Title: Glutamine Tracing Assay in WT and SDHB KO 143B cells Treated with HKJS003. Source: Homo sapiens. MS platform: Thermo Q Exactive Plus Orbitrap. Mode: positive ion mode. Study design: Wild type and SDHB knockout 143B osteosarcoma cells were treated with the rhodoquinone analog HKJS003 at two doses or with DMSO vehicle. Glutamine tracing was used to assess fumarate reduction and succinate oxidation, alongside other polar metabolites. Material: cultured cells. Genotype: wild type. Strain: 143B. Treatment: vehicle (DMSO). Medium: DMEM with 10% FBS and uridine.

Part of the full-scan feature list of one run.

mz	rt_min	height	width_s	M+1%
611.027	10.07	8.4e4	12	-
177.128	10.07	3.9e4	16	-
291.130	10.09	2.1e5	10	-
182.118	10.09	4.5e4	10	-
166.046	10.09	4.3e4	17	-
164.070	10.09	3.9e4	13	-
295.143	10.12	1.8e5	12	-
303.048	10.12	8.4e4	10	-
337.172	10.12	7.1e4	13	-
105.104	10.12	6.6e4	14	-
379.916	10.12	5.8e4	24	-
169.123	10.12	5.6e4	49	-
163.098	10.12	5.1e4	40	-
272.186	10.12	4.9e4	16	-
225.149	10.12	4.4e4	14	-
130.154	10.14	1.4e5	40	-
293.137	10.14	6.7e4	7	-
237.185	10.14	6.6e4	163	-
205.017	10.14	5.3e4	40	-
183.113	10.14	4.9e4	53	-
259.957	10.14	4.6e4	6	-
364.065	10.16	7.6e4	7	-
309.166	10.16	6.0e4	7	-
167.118	10.16	5.6e4	16	-
482.406	10.16	4.7e4	58	-
220.133	10.16	4.4e4	33	-
108.058	10.19	8.6e4	32	-
167.082	10.19	6.4e4	86	-
105.070	10.19	4.6e4	37	-
261.037	10.21	3.6e5	12	-
340.063	10.21	5.2e4	19	-
543.049	10.21	5.2e4	6	-
152.118	10.21	4.7e4	30	-
122.060	10.21	4.4e4	30	-
183.102	10.21	4.4e4	9	-
243.027	10.24	3.6e5	13	-
98.985	10.24	3.0e5	13	-
427.095	10.24	2.1e5	13	-
207.005	10.24	2.0e5	13	-
140.011	10.24	2.0e5	12	-
278.064	10.24	1.7e5	13	-
305.001	10.24	1.6e5	13	-
109.029	10.24	1.1e5	13	-
433.109	10.24	8.4e4	9	-
440.963	10.24	7.8e4	9	-
744.083	10.24	7.0e4	9	-
152.071	10.24	6.4e4	32	-
360.996	10.24	5.3e4	7	-
272.222	10.24	4.5e4	10	-
241.155	10.24	4.5e4	12	-
148.061	10.26	2.4e5	14	-
327.080	10.26	1.0e5	13	-
333.058	10.26	8.2e4	19	-
402.978	10.26	7.6e4	10	-
171.157	10.26	5.8e4	76	-
109.065	10.26	5.3e4	27	-
88.079	10.26	5.2e4	22	-
99.045	10.26	5.2e4	13	-
139.098	10.26	4.9e4	39	-
178.086	10.26	4.9e4	37	-
106.087	10.26	4.5e4	20	-
210.113	10.26	3.8e4	27	-
432.112	10.28	1.3e5	13	-
94.046	10.28	5.9e4	43	-
144.066	10.28	5.0e4	13	-
175.144	10.31	2.4e5	16	-
705.939	10.31	6.2e4	13	-
74.102	10.31	6.2e4	6	-
310.115	10.31	6.0e4	10	-
97.040	10.31	5.3e4	16	-
391.284	10.31	4.1e4	14	-
169.978	10.31	4.1e4	20	-
240.925	10.31	3.9e4	13	-
288.134	10.33	2.5e5	10	-
144.048	10.33	2.3e5	35	-
289.131	10.33	1.8e5	12	-
283.117	10.33	1.2e5	10	-
277.103	10.33	9.8e4	9	-
617.949	10.33	6.8e4	20	-
205.004	10.33	5.2e4	39	-
87.094	10.33	4.4e4	22	-
126.077	10.33	3.9e4	13	-
398.169	10.36	1.3e5	22	-
284.114	10.36	7.0e4	10	-
405.023	10.36	6.3e4	10	-
618.199	10.36	6.1e4	12	-
286.127	10.36	5.9e4	7	-
118.082	10.36	5.4e4	137	-
336.087	10.36	3.8e4	12	-
298.097	10.38	9.7e4	29	-
380.858	10.38	5.8e4	19	-
170.154	10.38	5.5e4	32	-
123.075	10.38	4.8e4	27	-
84.056	10.38	4.7e4	13	-
134.045	10.40	6.6e4	7	-
379.916	10.40	5.5e4	23	-
163.098	10.40	5.5e4	10	-
131.082	10.40	5.4e4	43	-
358.876	10.40	4.9e4	10	-
124.044	10.43	6.5e4	53	-
